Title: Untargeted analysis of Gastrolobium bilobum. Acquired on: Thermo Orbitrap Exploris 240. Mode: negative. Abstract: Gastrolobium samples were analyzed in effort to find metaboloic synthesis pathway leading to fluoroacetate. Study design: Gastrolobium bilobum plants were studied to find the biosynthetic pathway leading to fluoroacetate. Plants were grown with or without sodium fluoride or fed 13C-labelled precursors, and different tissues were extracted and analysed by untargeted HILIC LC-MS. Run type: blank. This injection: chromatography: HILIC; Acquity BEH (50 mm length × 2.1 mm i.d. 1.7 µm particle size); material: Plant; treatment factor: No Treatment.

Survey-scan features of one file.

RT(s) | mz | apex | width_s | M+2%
45 | 291.8800 | 3.1e4 | 1 | -
45 | 198.8507 | 2.7e4 | 3 | -
45 | 181.0718 | 2.6e4 | 1 | -
45 | 215.8768 | 7.7e4 | 9 | -
45 | 148.9702 | 4.1e4 | 7 | -
45 | 321.9037 | 3.6e4 | 2 | -
45 | 273.8913 | 7.0e4 | 32 | -
45 | 143.9520 | 3.6e4 | 3 | -
45 | 260.9165 | 3.2e4 | 1 | -
45 | 118.9308 | 3.2e4 | 2 | -
45 | 316.7392 | 4.7e4 | 5 | -
45 | 249.9422 | 6.2e4 | 12 | -
45 | 356.1720 | 3.6e4 | 3 | -
45 | 472.8336 | 2.7e4 | 1 | -
46 | 119.9470 | 1.0e5 | 24 | -
46 | 227.0532 | 3.9e4 | 1 | -
46 | 121.9441 | 3.6e4 | 21 | -
46 | 263.8894 | 3.1e4 | 4 | -
46 | 227.0566 | 4.7e4 | 4 | -
46 | 412.1923 | 3.4e4 | 6 | -
46 | 158.8467 | 3.4e4 | 7 | -
46 | 291.1999 | 2.9e4 | 8 | -
46 | 140.9861 | 2.8e4 | 3 | -
46 | 197.8523 | 3.9e4 | 3 | -
46 | 145.9236 | 1.6e5 | 21 | -
46 | 101.9809 | 3.9e4 | 2 | -
46 | 202.9290 | 2.9e4 | 3 | -
46 | 185.9474 | 4.2e4 | 3 | -
47 | 121.0394 | 3.4e4 | 4 | -
47 | 199.8050 | 3.0e4 | 3 | -
47 | 372.8082 | 3.4e4 | 4 | -
47 | 162.9868 | 2.9e4 | 2 | -
47 | 277.1843 | 2.6e4 | 4 | -
47 | 126.8810 | 2.6e4 | 1 | -
47 | 131.0350 | 5.3e4 | 3 | -
47 | 251.0204 | 3.4e4 | 21 | -
47 | 188.9497 | 3.1e4 | 5 | -
47 | 265.8773 | 4.0e4 | 2 | -
47 | 192.8406 | 3.7e4 | 13 | -
47 | 68.0016 | 9.7e4 | 5 | -
47 | 143.8653 | 2.9e4 | 3 | -
47 | 145.9417 | 2.7e4 | 4 | -
47 | 219.8456 | 2.6e4 | 10 | -
47 | 249.9223 | 2.6e4 | 4 | -
48 | 267.9530 | 4.0e4 | 4 | -
48 | 226.9093 | 3.4e4 | 5 | -
48 | 158.9755 | 3.1e4 | 5 | -
48 | 332.9220 | 2.9e4 | 2 | -
48 | 82.0285 | 2.9e4 | 2 | -
48 | 145.0506 | 2.7e4 | 1 | -
48 | 96.0203 | 3.1e4 | 5 | -
48 | 130.9365 | 3.1e4 | 3 | -
48 | 227.0593 | 5.1e4 | 3 | -
48 | 165.8945 | 3.3e4 | 2 | -
48 | 412.1922 | 3.2e4 | 6 | -
48 | 321.9038 | 3.0e4 | 6 | -
49 | 175.9419 | 3.3e4 | 1 | -
49 | 147.9631 | 2.6e4 | 2 | -
49 | 245.8751 | 3.3e4 | 7 | -
49 | 203.9368 | 5.0e4 | 35 | -
49 | 328.8106 | 2.6e4 | 2 | -
49 | 145.9498 | 3.7e4 | 7 | -
49 | 206.9218 | 2.8e4 | 2 | -
49 | 208.9347 | 2.8e4 | 3 | -
49 | 115.9207 | 7.6e4 | 20 | -
49 | 316.7392 | 3.5e4 | 3 | -
49 | 147.9469 | 2.9e4 | 10 | -
50 | 80.0016 | 5.1e4 | 2 | -
50 | 199.8051 | 2.6e4 | 9 | -
50 | 134.0347 | 3.8e4 | 2 | -
50 | 449.1500 | 5.2e4 | 4 | -
50 | 117.0194 | 3.3e4 | 6 | -
50 | 104.9538 | 3.1e4 | 4 | -
50 | 299.9192 | 1.4e5 | 41 | -
50 | 226.9785 | 3.2e4 | 7 | -
50 | 391.8709 | 2.9e4 | 6 | -
50 | 145.9417 | 2.7e4 | 3 | -
50 | 129.9758 | 1.6e5 | 52 | -
50 | 265.8510 | 3.2e4 | 9 | -
50 | 226.9092 | 3.1e4 | 5 | -
51 | 197.0429 | 4.1e4 | 4 | -
51 | 177.9031 | 8.3e4 | 31 | -
51 | 143.9521 | 3.2e4 | 5 | -
51 | 219.9501 | 3.6e4 | 14 | -
51 | 263.8896 | 2.6e4 | 2 | -
51 | 184.9843 | 4.9e4 | 6 | -
51 | 173.0042 | 2.9e4 | 2 | -
51 | 153.9000 | 2.7e4 | 5 | -
51 | 195.8553 | 2.8e4 | 6 | -
51 | 372.8081 | 3.5e4 | 1 | -
51 | 173.8288 | 4.4e4 | 3 | -
51 | 162.9870 | 2.8e4 | 4 | -
51 | 359.8672 | 2.8e4 | 2 | -
51 | 304.0858 | 2.5e4 | 1 | -
52 | 187.9291 | 2.6e4 | 2 | -
52 | 80.9748 | 9.4e4 | 12 | -
52 | 367.9065 | 3.3e4 | 8 | -
52 | 376.8124 | 2.9e4 | 3 | -
52 | 291.2001 | 3.1e4 | 6 | -
52 | 187.0612 | 4.6e4 | 2 | -
52 | 291.8798 | 2.8e4 | 11 | -
52 | 391.8708 | 2.6e4 | 2 | -
52 | 96.0203 | 2.7e4 | 2 | -
53 | 247.9600 | 7.9e4 | 21 | -
53 | 342.8774 | 6.9e4 | 23 | -
53 | 383.1896 | 6.4e4 | 17 | -
53 | 248.9603 | 6.4e4 | 13 | -
53 | 326.1878 | 2.6e4 | 5 | -
53 | 131.0350 | 2.6e4 | 2 | -
53 | 357.8799 | 2.7e4 | 2 | -
53 | 185.9112 | 2.7e4 | 1 | -
53 | 68.9958 | 8.7e4 | 8 | -
53 | 234.0344 | 3.3e4 | 25 | -
53 | 202.9289 | 3.1e4 | 5 | -
53 | 196.9470 | 2.9e4 | 6 | -
53 | 153.9000 | 2.7e4 | 1 | -
53 | 341.8359 | 4.7e4 | 7 | -
53 | 162.9869 | 2.9e4 | 3 | -
54 | 87.0087 | 4.8e4 | 5 | -
54 | 158.9755 | 2.7e4 | 5 | -
54 | 57.9757 | 6.7e4 | 13 | -
54 | 135.9710 | 3.6e4 | 7 | -
54 | 316.7391 | 4.7e4 | 2 | -
54 | 263.8896 | 2.8e4 | 3 | -
54 | 245.8751 | 3.0e4 | 7 | -
54 | 321.9039 | 2.8e4 | 1 | -
54 | 227.0546 | 5.2e4 | 6 | -
54 | 145.9309 | 2.8e4 | 1 | -
55 | 147.9470 | 3.6e4 | 4 | -
55 | 412.1922 | 3.4e4 | 9 | -
55 | 82.0285 | 3.0e4 | 3 | -
55 | 190.8883 | 2.8e4 | 2 | -
55 | 356.1718 | 3.5e4 | 7 | -
55 | 254.0154 | 2.8e4 | 2 | -
55 | 121.0394 | 2.8e4 | 2 | -
55 | 158.8467 | 3.0e4 | 5 | -
55 | 117.0193 | 2.8e4 | 2 | -
55 | 143.9520 | 2.6e4 | 1 | -
55 | 130.9365 | 2.6e4 | 2 | -
55 | 112.0153 | 2.8e4 | 2 | -
55 | 281.9503 | 2.6e4 | 1 | -
56 | 417.8547 | 3.1e4 | 3 | -
56 | 294.8307 | 2.6e4 | 5 | -
56 | 315.8933 | 5.1e4 | 5 | -
56 | 350.9698 | 2.6e4 | 2 | -
56 | 177.0922 | 2.9e4 | 2 | -
56 | 102.9568 | 7.7e4 | 33 | -
56 | 192.8405 | 3.1e4 | 6 | -
56 | 172.8305 | 3.2e4 | 9 | -
56 | 147.0186 | 3.0e4 | 2 | -
56 | 98.9558 | 2.7e4 | 2 | -
56 | 145.0507 | 3.9e4 | 9 | -
56 | 104.9538 | 2.8e4 | 5 | -
57 | 146.9275 | 3.0e4 | 5 | -
57 | 265.8510 | 2.9e4 | 5 | -
57 | 145.9418 | 2.6e4 | 2 | -
57 | 316.8746 | 3.7e4 | 8 | -
57 | 260.9163 | 2.7e4 | 2 | -
57 | 231.9448 | 5.4e4 | 1 | -
57 | 177.0922 | 2.7e4 | 2 | -
57 | 153.9000 | 2.7e4 | 5 | -
57 | 213.0155 | 2.6e4 | 4 | -
58 | 225.8974 | 2.9e4 | 1 | -
58 | 251.0205 | 2.8e4 | 6 | -
58 | 145.9309 | 3.1e4 | 3 | -
58 | 115.0037 | 3.6e4 | 1 | -
58 | 158.8467 | 3.2e4 | 3 | -
58 | 199.0065 | 2.8e4 | 5 | -
58 | 63.9926 | 3.3e4 | 12 | -
58 | 277.1843 | 3.1e4 | 5 | -
58 | 162.9868 | 3.0e4 | 2 | -
58 | 263.8897 | 2.6e4 | 3 | -
58 | 394.8908 | 3.9e4 | 11 | -
58 | 372.8082 | 3.3e4 | 7 | -
59 | 68.9957 | 7.8e4 | 6 | -
59 | 121.0394 | 3.8e4 | 6 | -
59 | 199.8051 | 3.1e4 | 3 | -
59 | 217.1193 | 2.8e4 | 5 | -
59 | 161.0456 | 2.7e4 | 1 | -
59 | 331.9326 | 4.6e4 | 1 | -
59 | 134.0346 | 3.1e4 | 2 | -
59 | 410.8645 | 3.3e4 | 3 | -
59 | 356.1719 | 3.2e4 | 2 | -
59 | 196.9471 | 2.8e4 | 1 | -
59 | 417.8551 | 3.4e4 | 2 | -
59 | 175.9418 | 2.6e4 | 3 | -
60 | 147.0187 | 2.7e4 | 1 | -
60 | 98.9392 | 5.9e4 | 7 | -
60 | 294.9824 | 3.1e4 | 3 | -
60 | 185.9112 | 2.6e4 | 3 | -
60 | 367.9065 | 3.5e4 | 2 | -
60 | 147.9270 | 3.2e4 | 6 | -
60 | 188.9496 | 2.9e4 | 1 | -
60 | 117.0193 | 2.7e4 | 6 | -
60 | 190.8586 | 3.6e4 | 2 | -
60 | 202.0724 | 3.5e4 | 5 | -
60 | 96.0203 | 3.1e4 | 1 | -
61 | 227.0525 | 2.2e5 | 1 | -
61 | 227.0607 | 2.2e5 | 1 | -
61 | 128.9596 | 1.7e5 | 23 | -
